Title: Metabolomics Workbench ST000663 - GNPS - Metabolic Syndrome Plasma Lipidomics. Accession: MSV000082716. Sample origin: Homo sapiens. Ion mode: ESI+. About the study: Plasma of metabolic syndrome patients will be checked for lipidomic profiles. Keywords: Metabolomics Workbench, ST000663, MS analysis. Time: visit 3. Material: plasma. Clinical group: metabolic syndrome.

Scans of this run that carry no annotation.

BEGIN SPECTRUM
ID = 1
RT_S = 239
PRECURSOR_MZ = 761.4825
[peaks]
163.114 = 119
184.070 = 216
217.164 = 188
219.173 = 448
371.298 = 96
508.277 = 322
619.401 = 86
632.324 = 137
632.351 = 119
654.371 = 76
655.363 = 89
657.383 = 111
673.420 = 64
695.399 = 52
699.234 = 131
701.274 = 92
701.297 = 56
701.399 = 486
726.458 = 124
743.557 = 54
744.477 = 54
761.484 = 1000
END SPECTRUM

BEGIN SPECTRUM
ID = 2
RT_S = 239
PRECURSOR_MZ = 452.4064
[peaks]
88.113 = 36
89.058 = 64
109.099 = 20
123.114 = 22
135.119 = 23
149.024 = 36
189.170 = 27
239.149 = 361
247.252 = 61
271.926 = 70
271.942 = 107
392.016 = 160
417.225 = 79
417.328 = 99
417.373 = 1000
435.294 = 61
435.370 = 332
435.390 = 700
452.401 = 262
END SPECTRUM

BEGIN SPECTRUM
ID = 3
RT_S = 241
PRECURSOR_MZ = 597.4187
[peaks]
317.175 = 101
317.188 = 77
319.195 = 90
319.220 = 75
321.246 = 8
335.193 = 38
337.207 = 80
343.200 = 16
349.205 = 8
427.296 = 26
476.973 = 9
477.323 = 46
537.263 = 32
537.318 = 29
561.478 = 30
562.487 = 176
580.509 = 51
597.423 = 1000
END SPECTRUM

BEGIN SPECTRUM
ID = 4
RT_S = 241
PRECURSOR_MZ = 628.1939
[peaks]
73.049 = 32
149.044 = 26
207.032 = 54
223.064 = 212
225.046 = 29
241.076 = 21
267.000 = 165
268.979 = 45
281.050 = 209
285.010 = 44
297.082 = 108
299.064 = 51
341.018 = 146
355.069 = 958
359.024 = 59
371.101 = 1000
429.084 = 123
429.108 = 20
445.121 = 277
593.165 = 38
611.172 = 50
628.191 = 475
END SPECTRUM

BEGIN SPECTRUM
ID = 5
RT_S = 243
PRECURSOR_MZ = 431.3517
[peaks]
57.075 = 23
71.089 = 29
99.121 = 33
135.087 = 31
151.074 = 90
165.056 = 26
165.093 = 26
167.070 = 238
174.149 = 105
175.152 = 26
193.085 = 70
203.108 = 40
203.136 = 28
207.102 = 35
217.126 = 85
221.106 = 30
297.283 = 212
298.277 = 346
371.244 = 62
413.340 = 49
413.385 = 57
431.350 = 1000
END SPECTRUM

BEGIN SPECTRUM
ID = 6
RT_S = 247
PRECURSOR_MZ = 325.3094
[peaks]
55.057 = 115
58.064 = 53
69.072 = 183
86.099 = 48
100.111 = 164
107.087 = 89
116.969 = 75
139.114 = 81
153.125 = 85
163.146 = 220
175.068 = 68
180.174 = 659
181.160 = 116
208.168 = 1000
220.969 = 102
220.982 = 51
226.176 = 272
226.188 = 84
265.003 = 84
308.170 = 106
308.190 = 151
308.254 = 506
END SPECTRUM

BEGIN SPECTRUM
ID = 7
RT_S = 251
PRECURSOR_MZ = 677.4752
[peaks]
297.113 = 47
299.133 = 281
319.193 = 32
411.182 = 44
413.196 = 22
563.390 = 56
563.413 = 160
573.294 = 52
617.336 = 54
617.423 = 108
617.447 = 208
677.475 = 1000
END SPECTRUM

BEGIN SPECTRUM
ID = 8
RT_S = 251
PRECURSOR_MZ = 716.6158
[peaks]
119.087 = 100
133.087 = 90
149.023 = 506
167.034 = 208
177.114 = 87
184.072 = 118
219.171 = 148
324.321 = 164
326.339 = 839
338.249 = 112
369.261 = 100
391.282 = 932
481.282 = 1000
573.401 = 187
597.420 = 64
609.253 = 96
618.409 = 130
620.401 = 130
656.366 = 67
681.482 = 68
699.370 = 402
699.521 = 551
END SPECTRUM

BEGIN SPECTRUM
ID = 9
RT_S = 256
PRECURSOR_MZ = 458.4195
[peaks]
59.064 = 56
88.112 = 1000
173.039 = 96
285.166 = 371
291.235 = 63
397.311 = 73
398.297 = 914
398.328 = 73
416.304 = 822
END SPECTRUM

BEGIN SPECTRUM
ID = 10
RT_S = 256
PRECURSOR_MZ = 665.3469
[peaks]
59.053 = 43
119.085 = 312
133.063 = 337
175.134 = 49
235.148 = 29
237.165 = 517
279.124 = 124
287.115 = 94
307.106 = 130
307.122 = 33
315.128 = 66
411.186 = 264
441.195 = 117
665.354 = 1000
END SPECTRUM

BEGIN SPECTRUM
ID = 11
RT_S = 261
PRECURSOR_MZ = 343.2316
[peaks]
59.063 = 72
88.115 = 64
98.972 = 63
102.969 = 60
105.034 = 209
162.949 = 103
163.077 = 440
222.028 = 63
223.027 = 102
240.232 = 929
242.037 = 79
282.971 = 222
283.061 = 93
284.290 = 57
298.894 = 59
308.189 = 75
325.248 = 69
326.193 = 46
326.318 = 107
326.342 = 883
334.227 = 241
343.234 = 1000
END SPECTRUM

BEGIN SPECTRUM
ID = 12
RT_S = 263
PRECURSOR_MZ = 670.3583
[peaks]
339.170 = 21
369.174 = 27
391.102 = 132
417.179 = 40
447.169 = 364
486.425 = 25
597.270 = 20
597.297 = 20
611.430 = 28
634.383 = 23
653.336 = 1000
END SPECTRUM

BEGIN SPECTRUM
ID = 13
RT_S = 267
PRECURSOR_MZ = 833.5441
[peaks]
184.070 = 38
219.173 = 150
235.168 = 19
355.072 = 40
356.076 = 36
486.219 = 41
524.285 = 49
542.279 = 87
686.385 = 16
704.401 = 48
710.409 = 22
711.463 = 28
742.424 = 48
760.454 = 90
760.495 = 17
771.219 = 17
771.428 = 23
771.450 = 29
771.497 = 40
773.511 = 23
816.525 = 48
833.536 = 1000
END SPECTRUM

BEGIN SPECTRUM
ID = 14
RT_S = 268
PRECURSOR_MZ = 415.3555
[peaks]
88.109 = 40
119.087 = 182
151.076 = 161
155.072 = 71
173.046 = 132
177.091 = 38
183.112 = 39
190.019 = 39
256.973 = 115
256.999 = 92
268.975 = 70
285.176 = 72
303.091 = 257
303.156 = 174
313.154 = 51
326.967 = 52
347.240 = 80
355.219 = 108
397.309 = 85
397.336 = 85
398.236 = 285
415.354 = 1000
END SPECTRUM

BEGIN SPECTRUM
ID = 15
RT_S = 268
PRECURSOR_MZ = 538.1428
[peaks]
207.034 = 434
223.065 = 1000
225.048 = 308
281.051 = 951
283.052 = 30
299.058 = 344
521.125 = 289
END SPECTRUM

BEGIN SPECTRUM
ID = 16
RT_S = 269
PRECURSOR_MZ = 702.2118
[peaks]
73.048 = 33
223.061 = 121
225.041 = 25
266.999 = 207
281.047 = 136
285.001 = 37
297.083 = 132
299.061 = 42
315.087 = 22
341.016 = 338
341.036 = 33
355.068 = 828
371.098 = 638
429.089 = 390
429.117 = 110
445.123 = 409
445.153 = 86
503.095 = 28
519.122 = 28
667.180 = 143
685.190 = 21
702.215 = 1000
END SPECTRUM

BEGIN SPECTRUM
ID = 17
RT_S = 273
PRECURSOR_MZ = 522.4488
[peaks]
88.112 = 30
151.074 = 39
165.093 = 100
175.109 = 21
185.136 = 23
213.129 = 22
219.142 = 32
223.094 = 37
409.340 = 36
416.271 = 23
417.369 = 32
427.356 = 145
445.367 = 816
487.378 = 1000
505.392 = 50
END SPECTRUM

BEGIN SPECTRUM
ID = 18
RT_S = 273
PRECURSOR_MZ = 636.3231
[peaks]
223.047 = 88
233.171 = 90
279.119 = 147
507.160 = 364
507.181 = 254
563.229 = 279
619.289 = 1000
623.863 = 110
END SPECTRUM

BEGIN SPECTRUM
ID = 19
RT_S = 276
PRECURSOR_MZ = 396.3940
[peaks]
55.057 = 45
57.071 = 42
59.063 = 126
71.088 = 41
73.070 = 24
101.060 = 74
113.133 = 73
119.075 = 21
149.023 = 1000
179.135 = 22
187.918 = 25
249.076 = 125
261.148 = 145
284.166 = 42
290.026 = 28
379.213 = 365
379.241 = 41
379.258 = 24
379.323 = 33
396.389 = 119
END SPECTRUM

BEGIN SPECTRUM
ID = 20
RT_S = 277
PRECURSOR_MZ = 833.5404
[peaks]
163.111 = 34
217.158 = 81
219.174 = 337
306.109 = 23
346.176 = 39
468.214 = 46
486.227 = 40
498.227 = 28
524.275 = 163
562.327 = 47
564.338 = 31
592.265 = 168
630.319 = 33
631.324 = 41
648.328 = 94
686.378 = 40
704.387 = 72
742.438 = 64
780.491 = 20
798.503 = 74
816.512 = 19
833.541 = 1000
END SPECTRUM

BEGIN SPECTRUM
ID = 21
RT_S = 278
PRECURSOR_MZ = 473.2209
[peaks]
147.020 = 97
147.117 = 34
165.029 = 33
210.990 = 26
229.001 = 34
305.033 = 54
361.096 = 107
417.158 = 1000
473.221 = 306
END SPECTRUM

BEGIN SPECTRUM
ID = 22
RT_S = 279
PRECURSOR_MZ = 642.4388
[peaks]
119.085 = 361
133.064 = 28
357.268 = 23
491.334 = 131
560.331 = 38
625.409 = 1000
625.440 = 163
642.440 = 548
END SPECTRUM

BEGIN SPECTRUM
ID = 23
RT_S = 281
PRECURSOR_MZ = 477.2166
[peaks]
57.073 = 26
147.021 = 23
147.116 = 28
159.080 = 45
193.041 = 36
205.041 = 30
213.165 = 53
215.144 = 135
223.052 = 215
241.062 = 29
243.175 = 53
271.206 = 236
279.115 = 362
297.125 = 24
305.034 = 213
335.177 = 641
361.096 = 468
417.159 = 1000
435.170 = 25
477.216 = 34
END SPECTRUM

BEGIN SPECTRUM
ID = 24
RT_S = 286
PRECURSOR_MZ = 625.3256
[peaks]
223.055 = 86
224.054 = 65
225.058 = 108
273.202 = 16
279.108 = 64
280.112 = 64
281.122 = 48
335.165 = 18
397.066 = 19
509.207 = 158
512.208 = 271
513.194 = 22
513.218 = 87
565.240 = 88
565.251 = 137
569.261 = 217
569.283 = 23
625.325 = 1000
END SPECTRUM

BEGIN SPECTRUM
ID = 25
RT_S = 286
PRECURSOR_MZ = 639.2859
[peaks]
215.143 = 20
223.052 = 76
224.055 = 33
271.206 = 43
272.209 = 38
279.115 = 69
280.118 = 43
335.178 = 66
336.181 = 60
397.062 = 23
453.122 = 97
454.126 = 95
509.185 = 253
510.189 = 352
565.248 = 120
566.252 = 300
621.310 = 309
622.313 = 1000
END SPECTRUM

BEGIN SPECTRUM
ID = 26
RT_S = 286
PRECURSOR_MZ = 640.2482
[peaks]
223.053 = 57
224.055 = 35
271.206 = 23
272.210 = 30
279.115 = 39
280.118 = 36
335.178 = 37
336.180 = 47
337.186 = 21
453.124 = 37
454.127 = 82
455.130 = 49
509.185 = 75
510.189 = 283
511.192 = 206
566.249 = 187
567.254 = 182
622.313 = 594
623.317 = 1000
END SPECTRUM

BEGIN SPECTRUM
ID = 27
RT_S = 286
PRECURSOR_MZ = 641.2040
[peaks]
223.050 = 46
224.054 = 34
272.209 = 30
279.116 = 22
280.118 = 35
281.119 = 24
335.179 = 25
336.181 = 49
337.182 = 33
454.125 = 49
455.127 = 65
510.190 = 129
511.188 = 279
512.196 = 103
566.247 = 43
567.253 = 182
568.255 = 116
623.316 = 1000
624.320 = 767
END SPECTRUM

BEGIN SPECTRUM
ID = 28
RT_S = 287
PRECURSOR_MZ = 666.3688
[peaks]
271.205 = 20
279.114 = 19
335.174 = 17
453.117 = 18
453.131 = 17
509.181 = 111
565.235 = 21
621.311 = 826
666.365 = 1000
END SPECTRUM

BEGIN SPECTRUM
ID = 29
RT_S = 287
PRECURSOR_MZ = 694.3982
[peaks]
74.098 = 144
184.072 = 9
509.186 = 45
565.249 = 16
579.537 = 260
621.293 = 45
621.318 = 83
694.396 = 1000
END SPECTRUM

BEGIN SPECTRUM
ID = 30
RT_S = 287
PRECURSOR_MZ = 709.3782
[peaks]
88.077 = 35
88.113 = 1000
89.116 = 119
621.337 = 69
643.301 = 75
END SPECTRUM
